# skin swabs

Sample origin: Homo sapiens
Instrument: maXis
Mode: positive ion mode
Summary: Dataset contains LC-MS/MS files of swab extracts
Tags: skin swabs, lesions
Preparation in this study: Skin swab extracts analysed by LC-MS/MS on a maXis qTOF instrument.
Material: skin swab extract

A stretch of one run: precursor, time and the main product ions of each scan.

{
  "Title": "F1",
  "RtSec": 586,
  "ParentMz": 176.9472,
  "peaks": [[126.965, 15], [135.927, 100], [135.957, 8], [137.922, 27], [138.019, 4], [153.933, 68], [176.949, 10]]
}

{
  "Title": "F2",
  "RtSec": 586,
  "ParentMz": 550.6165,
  "peaks": [[158.986, 7], [210.146, 9], [260.037, 8], [267.128, 12], [298.362, 14], [352.951, 7], [381.081, 8], [382.750, 11], [460.195, 8], [471.777, 7], [482.339, 9], [490.997, 7], [537.015, 12], [539.523, 8], [547.267, 8], [547.610, 10], [548.613, 100], [548.675, 13]]
}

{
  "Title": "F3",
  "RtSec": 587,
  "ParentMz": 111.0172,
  "peaks": [[78.997, 35], [91.005, 18], [100.010, 85], [106.009, 48], [111.018, 100]]
}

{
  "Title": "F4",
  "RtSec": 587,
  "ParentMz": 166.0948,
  "peaks": [[80.948, 22], [124.083, 38], [125.076, 41], [149.036, 18], [166.093, 100]]
}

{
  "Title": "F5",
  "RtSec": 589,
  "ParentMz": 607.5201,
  "peaks": [[173.863, 7], [201.067, 8], [203.031, 9], [206.138, 10], [228.117, 16], [255.233, 8], [290.960, 13], [311.308, 7], [357.150, 10], [393.923, 8], [440.886, 9], [537.552, 12], [548.606, 8], [570.340, 10], [583.020, 8], [604.543, 8], [605.727, 11], [607.524, 100]]
}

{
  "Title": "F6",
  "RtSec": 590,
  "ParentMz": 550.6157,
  "peaks": [[115.961, 13], [198.861, 14], [208.819, 24], [236.957, 20], [283.975, 13], [291.957, 16], [297.352, 13], [298.344, 25], [308.806, 18], [450.939, 13], [459.731, 13], [461.777, 14], [505.967, 17], [528.712, 12], [535.530, 12], [547.619, 22], [548.609, 100], [548.999, 15]]
}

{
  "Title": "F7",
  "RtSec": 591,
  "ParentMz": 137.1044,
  "peaks": [[79.020, 17], [95.056, 16], [137.105, 100]]
}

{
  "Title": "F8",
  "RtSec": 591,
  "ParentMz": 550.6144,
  "peaks": [[101.066, 7], [107.966, 6], [171.050, 6], [193.016, 7], [194.063, 5], [212.145, 5], [226.030, 7], [226.109, 6], [228.114, 7], [277.794, 6], [296.315, 6], [298.029, 5], [381.197, 6], [382.696, 6], [505.131, 7], [525.246, 5], [539.490, 5], [548.609, 100]]
}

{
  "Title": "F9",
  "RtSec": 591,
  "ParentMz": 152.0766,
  "peaks": [[95.058, 38], [110.094, 39], [133.928, 31], [152.081, 100]]
}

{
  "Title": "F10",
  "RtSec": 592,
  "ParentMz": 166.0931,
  "peaks": [[122.070, 15], [124.083, 34], [148.085, 9], [149.087, 10], [164.099, 13], [166.095, 100]]
}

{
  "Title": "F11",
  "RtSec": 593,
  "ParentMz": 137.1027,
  "peaks": [[79.017, 100]]
}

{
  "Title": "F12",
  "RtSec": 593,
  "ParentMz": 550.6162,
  "peaks": [[190.894, 5], [193.011, 6], [229.930, 3], [296.324, 3], [298.342, 6], [299.347, 8], [305.140, 7], [323.146, 4], [344.041, 2], [344.853, 4], [352.996, 4], [365.980, 2], [433.074, 3], [434.742, 3], [435.921, 7], [547.598, 12], [548.608, 63], [550.623, 100]]
}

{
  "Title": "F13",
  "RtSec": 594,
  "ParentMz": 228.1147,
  "peaks": [[142.989, 12], [145.048, 14], [158.961, 13], [182.968, 15], [186.979, 11], [188.090, 12], [200.969, 35], [211.013, 13], [228.116, 100]]
}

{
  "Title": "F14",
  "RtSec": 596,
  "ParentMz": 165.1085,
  "peaks": [[121.062, 8], [124.083, 36], [125.080, 15], [125.109, 8], [148.083, 17], [165.111, 100]]
}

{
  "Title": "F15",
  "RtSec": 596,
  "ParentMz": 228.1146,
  "peaks": [[80.944, 13], [90.974, 76], [111.110, 10], [145.948, 12], [153.045, 9], [158.958, 48], [159.950, 8], [172.084, 12], [175.084, 12], [184.077, 15], [185.209, 16], [200.973, 6], [204.987, 11], [211.097, 12], [211.118, 12], [228.118, 100]]
}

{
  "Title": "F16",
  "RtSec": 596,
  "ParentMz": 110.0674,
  "peaks": [[78.998, 12], [99.507, 28], [108.518, 7], [110.070, 100]]
}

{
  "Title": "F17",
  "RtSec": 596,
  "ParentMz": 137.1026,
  "peaks": [[82.048, 8], [96.064, 10], [121.063, 10], [137.105, 100]]
}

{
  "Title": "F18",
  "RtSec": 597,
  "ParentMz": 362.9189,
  "peaks": [[80.946, 26], [118.083, 28], [158.960, 28], [183.174, 16], [226.953, 100], [239.126, 21], [250.868, 24], [254.863, 25], [259.883, 22], [267.153, 29], [296.866, 19], [307.070, 20], [318.850, 21], [320.846, 34], [321.871, 20], [323.927, 16], [338.859, 43], [347.199, 13]]
}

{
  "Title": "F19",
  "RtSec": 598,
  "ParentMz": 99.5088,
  "peaks": [[77.997, 13], [83.993, 21], [87.003, 27], [88.003, 40], [89.000, 44], [94.951, 8], [95.027, 10], [97.009, 100], [97.952, 5], [98.002, 13]]
}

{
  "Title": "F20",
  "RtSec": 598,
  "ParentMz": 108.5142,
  "peaks": [[77.997, 42], [85.943, 11], [87.001, 27], [98.012, 100], [99.949, 13]]
}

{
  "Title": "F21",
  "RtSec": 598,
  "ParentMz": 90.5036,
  "peaks": [[78.998, 58], [83.996, 18], [84.992, 19], [87.080, 6], [88.003, 100], [88.999, 42]]
}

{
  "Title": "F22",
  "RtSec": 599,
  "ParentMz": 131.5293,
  "peaks": [[83.995, 9], [86.098, 11], [90.896, 6], [90.973, 5], [91.962, 8], [101.012, 13], [108.962, 8], [110.003, 12], [111.020, 100], [112.953, 6], [113.963, 6], [114.023, 11], [115.962, 15], [116.974, 9], [120.956, 10], [120.972, 12], [121.969, 26], [126.961, 25]]
}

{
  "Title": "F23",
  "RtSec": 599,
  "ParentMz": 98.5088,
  "peaks": [[77.996, 24], [82.993, 7], [86.004, 11], [87.003, 100], [88.002, 15], [90.946, 8], [91.982, 5], [92.948, 12], [95.013, 12], [96.008, 21]]
}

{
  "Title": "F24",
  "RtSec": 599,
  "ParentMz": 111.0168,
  "peaks": [[77.999, 16], [79.993, 4], [82.994, 6], [83.994, 5], [87.002, 56], [88.002, 17], [89.003, 9], [91.004, 13], [96.006, 9], [97.010, 3], [98.005, 10], [98.961, 6], [99.012, 40], [100.011, 29], [108.106, 3], [109.017, 4], [111.019, 100]]
}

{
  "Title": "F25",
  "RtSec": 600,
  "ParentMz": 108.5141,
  "peaks": [[77.998, 20], [86.003, 39], [86.095, 24], [87.004, 100], [90.006, 21], [90.945, 12], [95.932, 16], [96.938, 22], [98.012, 43], [99.947, 19]]
}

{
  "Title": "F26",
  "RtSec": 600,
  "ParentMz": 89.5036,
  "peaks": [[77.997, 22], [82.996, 13], [83.995, 3], [86.004, 6], [87.002, 100], [88.002, 14]]
}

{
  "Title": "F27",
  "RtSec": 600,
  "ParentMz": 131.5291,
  "peaks": [[84.960, 24], [90.902, 54], [100.956, 19], [107.947, 21], [109.124, 7], [111.016, 100], [112.929, 25], [113.964, 71], [115.959, 20], [119.961, 7], [121.965, 14]]
}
